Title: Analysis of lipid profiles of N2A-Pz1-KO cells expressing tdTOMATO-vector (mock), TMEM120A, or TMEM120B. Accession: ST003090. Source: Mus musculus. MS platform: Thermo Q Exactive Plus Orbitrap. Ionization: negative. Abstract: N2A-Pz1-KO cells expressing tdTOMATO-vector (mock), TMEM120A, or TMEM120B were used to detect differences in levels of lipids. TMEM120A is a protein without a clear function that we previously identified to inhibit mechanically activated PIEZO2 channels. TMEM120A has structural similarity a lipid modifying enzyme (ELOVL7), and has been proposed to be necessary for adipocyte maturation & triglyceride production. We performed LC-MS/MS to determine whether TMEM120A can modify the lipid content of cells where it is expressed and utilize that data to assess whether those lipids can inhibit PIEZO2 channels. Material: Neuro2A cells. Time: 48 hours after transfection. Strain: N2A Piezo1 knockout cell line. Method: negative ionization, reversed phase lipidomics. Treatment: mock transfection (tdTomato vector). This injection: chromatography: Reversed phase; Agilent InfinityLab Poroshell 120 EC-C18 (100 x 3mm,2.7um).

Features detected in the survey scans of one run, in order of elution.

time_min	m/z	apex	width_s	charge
6.97	454.221	8.9e4	15	1
6.97	212.137	8.4e4	3	-
6.97	243.160	6.9e4	31	-
6.98	309.171	2.1e5	12	-
6.99	213.150	9.0e4	4	-
6.99	220.996	4.9e4	19	-
7.00	497.167	4.9e4	57	-
7.03	285.117	4.7e4	24	-
7.05	234.976	9.0e4	2	-
7.06	462.185	4.9e4	12	-
7.07	267.160	1.4e5	55	1
7.07	544.966	9.5e4	19	1
7.07	315.229	5.5e4	27	-
7.07	448.307	4.9e4	10	1
7.08	227.054	9.2e4	10	-
7.09	251.165	1.1e5	16	-
7.09	217.035	6.8e4	20	-
7.11	676.197	7.7e4	25	-
7.12	227.054	9.7e4	10	-
7.13	327.181	7.9e4	64	-
7.15	243.160	8.8e4	11	-
7.15	225.150	1.2e5	9	-
7.15	223.134	7.5e4	31	-
7.16	218.032	1.0e5	2	-
7.18	676.699	6.4e4	33	-
7.19	245.176	2.1e5	15	-
7.20	223.134	1.2e5	8	1
7.21	287.150	7.3e4	10	1
7.23	243.160	6.6e4	4	-
7.23	343.176	6.0e4	48	1
7.28	243.160	6.3e4	4	-
7.29	277.145	4.5e4	27	-
7.31	220.996	4.3e4	29	-
7.32	223.134	8.7e4	7	-
7.32	594.963	7.5e4	14	1
7.39	227.054	9.7e4	11	-
7.41	241.181	7.7e4	20	-
7.42	239.060	1.2e5	8	-
7.44	218.032	1.2e5	2	-
7.44	422.328	7.8e4	11	-
7.47	232.975	1.9e5	34	-
7.47	227.054	9.4e4	9	-
7.50	225.111	6.5e4	10	-
7.50	365.176	5.9e4	20	-
7.53	293.179	6.3e4	11	-
7.57	644.960	7.2e4	13	-
7.58	241.145	1.7e5	37	-
7.59	239.129	1.4e5	2	-
7.60	255.197	1.2e5	22	-
7.60	218.032	1.2e5	3	-
7.66	401.302	1.1e5	14	1
7.68	421.155	1.4e5	11	1
7.70	213.150	1.0e5	43	-
7.70	226.153	7.0e4	31	-
7.71	448.174	1.2e5	10	-
7.71	843.249	4.7e4	3	-
7.72	455.013	1.0e5	104	-
7.72	201.150	6.5e4	37	-
7.72	446.203	2.2e5	10	1
7.72	431.184	5.9e4	13	-
7.73	489.213	1.1e5	12	-
7.73	243.086	8.3e4	29	-
7.74	239.129	1.1e5	16	-
7.75	467.244	2.6e5	22	1
7.75	213.150	1.2e5	10	-
7.76	249.150	1.4e5	13	-
7.77	362.291	1.5e5	17	-
7.77	243.196	9.9e4	70	-
7.77	307.158	4.9e4	12	-
7.79	229.144	7.2e4	19	-
7.80	350.125	2.6e5	15	1
7.80	201.025	2.2e5	3	-
7.80	266.147	1.5e5	13	-
7.80	348.154	1.1e5	11	-
7.80	511.157	8.9e4	13	-
7.80	674.185	5.5e4	11	-
7.80	553.284	5.2e4	8	-
7.81	694.958	1.0e5	11	-
7.81	551.032	9.5e4	115	-
7.81	498.283	9.4e4	12	-
7.81	243.160	8.7e4	37	-
7.82	429.154	2.0e5	14	1
7.82	333.135	7.2e4	8	-
7.82	593.160	6.3e4	11	-
7.82	405.143	4.5e4	12	-
7.83	271.191	9.6e4	16	-
7.83	323.106	6.4e4	9	-
7.84	299.149	9.5e4	15	-
7.84	409.166	8.5e4	13	-
7.85	249.150	1.5e5	6	-
7.85	268.147	1.1e5	16	-
7.85	371.172	8.2e4	12	-
7.85	238.072	5.0e4	6	-
7.85	309.153	4.8e4	17	-
7.85	663.291	4.3e4	15	-
7.86	298.156	3.5e5	13	1
7.86	697.027	7.4e4	14	-
7.86	403.000	4.7e4	15	-
7.88	220.027	8.6e4	21	-
7.88	693.033	4.9e4	13	-
7.91	311.223	1.9e5	12	-
7.91	695.030	9.6e4	10	1
7.92	201.025	2.1e5	11	-
7.92	219.029	1.7e5	2	-
7.92	208.098	1.3e5	15	-
7.92	227.165	8.9e4	105	-
7.92	323.190	7.4e4	16	-
7.93	379.156	1.1e5	17	-
7.93	495.380	5.1e4	12	1
7.94	222.077	7.3e4	34	-
7.95	280.931	1.2e5	22	-
7.95	283.155	7.7e4	117	1
7.95	279.160	5.9e4	17	-
7.95	511.017	4.4e4	25	-
7.96	314.078	8.5e4	12	-
7.96	266.147	8.1e4	5	-
7.97	434.865	2.1e5	22	-
7.97	229.181	1.3e5	10	-
7.97	338.132	6.0e4	13	-
7.98	494.886	1.5e5	21	-
7.98	469.029	2.4e5	120	-
7.98	493.892	8.7e4	16	-
7.98	476.876	6.3e4	22	-
7.98	543.257	5.2e4	11	-
7.99	433.871	9.3e4	21	-
8.00	429.877	2.7e5	23	-
8.01	431.874	2.0e5	23	-
8.01	498.247	6.3e4	19	1
8.03	464.850	1.2e5	21	1
8.03	388.029	5.9e4	94	-
8.03	322.899	5.4e4	21	-
8.03	552.907	4.3e4	12	-
8.04	427.880	1.2e5	21	-
8.04	403.132	6.6e4	10	-
8.04	368.148	5.8e4	19	-
8.04	489.898	2.2e5	22	-
8.04	239.126	1.9e5	10	-
8.04	367.212	1.1e5	10	1
8.04	487.901	1.1e5	22	-
8.04	321.129	8.3e4	11	-
8.05	744.954	7.3e4	13	-
8.05	485.135	4.8e4	11	1
8.06	255.160	2.3e5	30	-
8.07	320.902	2.2e5	22	-
8.07	466.847	1.1e5	22	-
8.07	468.844	6.4e4	21	-
8.07	550.910	5.2e4	20	-
8.08	493.866	1.8e5	22	1
8.08	239.165	1.1e5	21	1
8.08	282.928	1.1e5	24	-
8.08	462.853	5.9e4	15	-
8.08	537.016	5.1e4	42	-
8.09	491.869	2.2e5	22	-
8.09	215.165	1.3e5	28	-
8.09	489.872	1.2e5	22	-
8.09	306.026	6.1e4	70	-
8.09	618.277	4.5e4	9	-
8.09	284.925	4.4e4	18	-
8.10	450.359	1.5e5	12	-
8.10	455.241	1.2e5	16	-
8.10	285.036	1.2e5	85	-
8.11	273.207	1.0e5	13	-
8.11	474.879	7.3e4	20	-
8.11	524.299	5.9e4	17	-
8.11	383.176	4.3e4	14	-
8.11	283.080	4.3e4	16	-
8.12	617.273	1.0e5	12	-
8.12	451.362	5.3e4	11	-
8.13	275.169	3.2e5	12	-
8.14	387.156	4.4e4	13	-
8.15	285.207	1.4e5	12	1
8.15	433.140	6.8e4	18	-
8.16	353.200	2.6e5	11	1
8.16	216.038	4.3e4	8	-
8.17	276.172	6.6e4	11	-
8.17	281.159	5.9e4	10	-
8.17	277.144	5.7e4	12	-
8.17	593.273	4.7e4	18	-
8.18	323.168	6.6e4	17	-
8.19	203.033	3.6e5	3	-
8.20	346.260	2.1e5	11	-
8.20	220.991	5.4e4	62	-
8.20	598.237	5.3e4	10	-
8.20	430.317	4.7e4	9	-
8.21	280.167	1.3e5	12	-
8.21	363.200	6.4e4	10	-
8.21	319.193	4.4e4	12	-
8.22	393.172	3.2e5	15	-
8.22	219.027	2.6e5	9	-
8.22	397.226	1.5e5	12	-
8.22	449.042	9.6e4	90	1
8.22	441.253	8.2e4	11	1
8.23	421.226	1.0e5	12	-
8.23	516.234	9.7e4	14	-
8.23	321.211	6.8e4	11	-
8.24	475.175	1.0e5	13	1
8.24	247.170	1.1e5	12	-
8.24	570.277	8.5e4	22	-
8.24	557.178	6.2e4	13	1
8.25	394.175	7.7e4	13	-
